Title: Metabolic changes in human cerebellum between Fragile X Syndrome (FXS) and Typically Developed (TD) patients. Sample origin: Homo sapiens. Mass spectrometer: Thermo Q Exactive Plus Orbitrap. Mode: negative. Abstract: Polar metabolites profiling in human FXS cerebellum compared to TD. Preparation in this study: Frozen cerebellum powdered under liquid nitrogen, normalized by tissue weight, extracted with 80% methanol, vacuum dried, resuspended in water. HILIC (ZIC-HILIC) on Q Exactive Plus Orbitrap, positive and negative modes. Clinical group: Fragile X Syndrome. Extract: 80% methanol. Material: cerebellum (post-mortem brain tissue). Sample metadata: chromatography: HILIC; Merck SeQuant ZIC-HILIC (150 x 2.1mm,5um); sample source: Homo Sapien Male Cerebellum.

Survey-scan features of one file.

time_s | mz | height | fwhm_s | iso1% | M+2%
508 | 82.960 | 2.0e4 | 15 | - | -
508 | 213.143 | 2.0e4 | 16 | - | -
508 | 223.010 | 2.0e4 | 13 | - | -
508 | 404.105 | 5.7e4 | 17 | 15 | -
508 | 312.937 | 3.8e4 | 13 | - | -
509 | 161.913 | 9.9e4 | 22 | - | -
509 | 76.969 | 7.6e4 | 297 | - | -
509 | 95.979 | 4.5e4 | 293 | - | -
509 | 152.923 | 3.2e4 | 15 | - | -
509 | 169.086 | 3.0e4 | 20 | - | -
509 | 160.948 | 2.8e4 | 19 | - | -
509 | 340.796 | 2.8e4 | 15 | - | -
509 | 122.032 | 2.7e4 | 13 | - | -
509 | 337.797 | 2.5e4 | 10 | - | -
509 | 74.991 | 2.3e4 | 16 | - | -
509 | 94.925 | 1.9e4 | 13 | - | -
511 | 200.895 | 3.5e4 | 13 | - | -
511 | 162.048 | 3.1e4 | 15 | - | -
511 | 94.992 | 2.7e4 | 13 | - | -
511 | 199.850 | 2.3e4 | 6 | - | -
511 | 342.112 | 2.3e4 | 14 | 15 | -
511 | 150.001 | 2.1e4 | 9 | - | -
512 | 136.918 | 3.7e4 | 17 | - | -
512 | 206.046 | 3.4e4 | 15 | - | -
512 | 190.858 | 3.3e4 | 10 | - | -
512 | 95.984 | 3.0e4 | 13 | - | -
512 | 109.941 | 2.8e4 | 13 | - | -
512 | 168.049 | 2.8e4 | 29 | - | -
512 | 183.138 | 2.2e4 | 20 | - | -
512 | 166.956 | 2.2e4 | 12 | - | -
512 | 190.848 | 1.9e4 | 12 | - | -
514 | 92.928 | 1.4e5 | 52 | - | -
514 | 146.045 | 1.3e5 | 4 | - | -
514 | 210.038 | 7.6e4 | 9 | - | -
514 | 192.911 | 5.6e4 | 17 | - | -
514 | 682.129 | 4.4e4 | 16 | - | -
514 | 97.028 | 3.9e4 | 15 | - | -
514 | 144.974 | 3.7e4 | 26 | - | -
514 | 234.839 | 3.6e4 | 16 | - | -
514 | 156.920 | 3.6e4 | 10 | - | -
514 | 122.966 | 3.2e4 | 12 | - | -
514 | 162.959 | 3.1e4 | 4 | - | -
514 | 126.055 | 2.8e4 | 23 | - | -
514 | 182.854 | 2.6e4 | 19 | - | -
514 | 204.913 | 2.6e4 | 9 | - | -
514 | 296.942 | 2.4e4 | 16 | - | -
514 | 216.869 | 2.2e4 | 10 | - | -
514 | 207.138 | 2.0e4 | 9 | - | -
515 | 138.909 | 4.3e4 | 12 | - | -
515 | 175.985 | 3.8e4 | 9 | - | -
515 | 96.976 | 3.6e4 | 70 | - | -
515 | 226.012 | 2.5e4 | 6 | - | -
515 | 200.173 | 2.4e4 | 15 | - | -
515 | 172.957 | 2.1e4 | 9 | - | -
515 | 259.969 | 2.1e4 | 6 | - | -
516 | 237.871 | 1.4e5 | 21 | - | -
516 | 242.873 | 1.0e5 | 19 | - | -
516 | 99.044 | 4.8e4 | 22 | - | -
516 | 196.903 | 3.5e4 | 15 | - | -
516 | 201.906 | 3.2e4 | 15 | - | -
516 | 116.923 | 3.2e4 | 17 | - | -
516 | 273.034 | 2.4e4 | 10 | - | -
516 | 164.954 | 2.3e4 | 13 | - | -
517 | 234.872 | 1.4e5 | 20 | - | -
517 | 239.871 | 7.6e4 | 22 | - | -
517 | 263.018 | 2.7e4 | 6 | - | -
518 | 238.870 | 1.5e5 | 20 | - | -
518 | 144.066 | 8.8e4 | 16 | - | -
518 | 189.012 | 7.1e4 | 6 | - | -
518 | 170.045 | 6.7e4 | 16 | - | -
518 | 328.059 | 5.1e4 | 12 | - | -
518 | 225.099 | 3.6e4 | 9 | - | -
518 | 74.992 | 3.2e4 | 7 | - | -
518 | 340.125 | 2.9e4 | 80 | - | -
518 | 166.028 | 2.8e4 | 7 | - | -
518 | 166.022 | 2.7e4 | 16 | - | -
518 | 155.070 | 2.3e4 | 12 | - | -
518 | 93.016 | 2.2e4 | 17 | - | -
518 | 132.899 | 2.1e4 | 6 | - | -
518 | 328.016 | 2.0e4 | 25 | - | -
518 | 236.870 | 8.1e4 | 20 | - | -
518 | 231.060 | 3.4e4 | 3 | - | -
518 | 302.073 | 2.3e4 | 10 | - | -
519 | 195.905 | 1.5e5 | 19 | - | -
519 | 208.020 | 7.3e4 | 9 | - | -
519 | 204.051 | 7.2e4 | 12 | - | -
519 | 254.078 | 6.7e4 | 11 | - | -
519 | 147.029 | 6.2e4 | 16 | - | -
519 | 131.070 | 4.8e4 | 59 | - | -
519 | 135.894 | 4.3e4 | 23 | - | -
519 | 72.008 | 3.6e4 | 147 | - | -
519 | 116.932 | 3.3e4 | 20 | - | -
519 | 361.997 | 3.2e4 | 11 | - | -
519 | 161.056 | 2.8e4 | 13 | - | -
519 | 111.044 | 2.5e4 | 19 | - | -
519 | 285.988 | 2.4e4 | 13 | - | -
519 | 285.948 | 2.3e4 | 9 | - | -
520 | 273.070 | 2.5e4 | 6 | - | -
520 | 459.045 | 2.3e4 | 22 | 31 | -
521 | 115.919 | 1.4e5 | 12 | - | -
521 | 200.056 | 1.3e5 | 10 | - | -
521 | 91.029 | 9.4e4 | 12 | - | -
521 | 307.008 | 7.7e4 | 9 | - | -
521 | 159.970 | 4.9e4 | 9 | - | -
521 | 203.960 | 4.7e4 | 14 | - | -
521 | 141.959 | 4.4e4 | 7 | - | -
521 | 272.883 | 3.8e4 | 16 | - | -
521 | 309.004 | 3.0e4 | 8 | 19 | -
521 | 223.994 | 2.8e4 | 8 | - | -
521 | 217.853 | 2.7e4 | 13 | - | -
521 | 220.178 | 2.6e4 | 6 | - | -
521 | 110.024 | 2.5e4 | 6 | - | -
521 | 132.922 | 2.5e4 | 10 | - | -
521 | 328.990 | 2.4e4 | 6 | - | -
521 | 294.179 | 2.2e4 | 6 | - | -
521 | 278.993 | 1.9e4 | 10 | - | -
521 | 231.023 | 6.7e4 | 6 | - | -
521 | 285.964 | 5.4e4 | 9 | - | -
521 | 354.004 | 3.4e4 | 6 | - | -
521 | 337.051 | 2.8e4 | 9 | - | -
521 | 441.034 | 2.4e4 | 10 | - | -
521 | 299.026 | 2.1e4 | 9 | - | -
522 | 133.991 | 1.9e5 | 23 | - | -
522 | 216.853 | 1.2e5 | 9 | - | -
522 | 337.063 | 1.1e5 | 9 | - | -
522 | 406.002 | 8.0e4 | 6 | 16 | -
522 | 215.960 | 8.0e4 | 9 | - | -
522 | 130.040 | 7.7e4 | 7 | - | -
522 | 236.030 | 7.3e4 | 10 | - | -
522 | 171.006 | 5.4e4 | 10 | - | -
522 | 199.986 | 4.4e4 | 10 | - | -
522 | 186.025 | 4.3e4 | 9 | - | -
522 | 97.039 | 3.9e4 | 9 | - | -
522 | 236.067 | 3.6e4 | 10 | - | -
522 | 384.088 | 3.1e4 | 10 | 23 | -
522 | 156.066 | 3.0e4 | 19 | - | -
522 | 106.917 | 2.8e4 | 20 | - | -
522 | 359.045 | 2.8e4 | 6 | - | -
522 | 301.938 | 2.2e4 | 7 | - | -
523 | 243.977 | 1.3e5 | 8 | - | -
523 | 371.001 | 1.2e5 | 9 | - | -
523 | 247.969 | 6.5e4 | 7 | - | -
523 | 405.066 | 4.6e4 | 7 | - | -
523 | 353.037 | 4.4e4 | 9 | - | -
523 | 488.162 | 3.6e4 | 9 | 17 | -
523 | 540.036 | 2.9e4 | 9 | 38 | 45
523 | 509.050 | 2.2e4 | 8 | - | -
524 | 132.056 | 2.0e5 | 12 | - | -
524 | 184.970 | 2.0e5 | 9 | - | -
524 | 101.059 | 1.5e5 | 29 | - | -
524 | 98.023 | 1.5e5 | 211 | - | -
524 | 92.024 | 1.3e5 | 10 | - | -
524 | 165.959 | 1.2e5 | 9 | - | -
524 | 181.976 | 1.1e5 | 9 | - | -
524 | 157.050 | 9.5e4 | 15 | - | -
524 | 150.066 | 9.0e4 | 14 | - | -
524 | 120.056 | 8.9e4 | 12 | - | -
524 | 202.980 | 8.1e4 | 9 | - | -
524 | 82.028 | 7.4e4 | 19 | - | -
524 | 350.017 | 5.8e4 | 10 | - | -
524 | 111.019 | 5.3e4 | 14 | - | -
524 | 137.035 | 4.9e4 | 35 | - | -
524 | 177.965 | 4.8e4 | 13 | - | -
524 | 276.998 | 4.6e4 | 8 | - | -
524 | 126.030 | 4.4e4 | 14 | - | -
524 | 556.165 | 4.3e4 | 12 | 21 | -
524 | 564.075 | 3.5e4 | 9 | 29 | -
524 | 113.060 | 3.5e4 | 103 | - | -
524 | 139.980 | 3.2e4 | 7 | - | -
524 | 411.009 | 3.0e4 | 9 | - | -
524 | 228.089 | 2.7e4 | 6 | - | -
524 | 293.099 | 2.7e4 | 3 | - | -
524 | 551.992 | 2.7e4 | 9 | 42 | 82
524 | 243.100 | 2.3e4 | 6 | - | -
524 | 543.115 | 2.2e4 | 7 | - | -
524 | 183.102 | 2.2e4 | 20 | - | -
524 | 139.050 | 2.2e4 | 6 | - | -
524 | 371.999 | 2.1e4 | 10 | - | -
524 | 227.960 | 1.8e5 | 7 | - | -
524 | 382.101 | 1.6e5 | 10 | 15 | -
524 | 372.996 | 4.0e4 | 10 | - | -
524 | 386.975 | 2.1e4 | 9 | - | -
525 | 112.050 | 1.1e5 | 33 | - | -
525 | 429.105 | 9.6e4 | 9 | - | -
525 | 361.102 | 8.1e4 | 6 | - | -
525 | 451.087 | 7.2e4 | 9 | 15 | -
525 | 311.980 | 6.7e4 | 7 | - | -
525 | 357.134 | 6.0e4 | 12 | 13 | -
525 | 210.910 | 5.8e4 | 6 | - | -
525 | 586.058 | 5.0e4 | 7 | 28 | -
525 | 399.058 | 4.7e4 | 9 | 18 | -
525 | 419.017 | 4.7e4 | 9 | - | -
525 | 425.137 | 4.6e4 | 10 | - | -
525 | 632.078 | 3.9e4 | 7 | 23 | 37
525 | 122.032 | 2.9e4 | 7 | - | -
525 | 521.133 | 2.9e4 | 9 | - | -
525 | 448.944 | 2.5e4 | 12 | - | -
525 | 386.131 | 2.4e4 | 7 | - | -
525 | 283.228 | 2.2e4 | 35 | - | -
525 | 280.021 | 2.1e4 | 9 | - | -
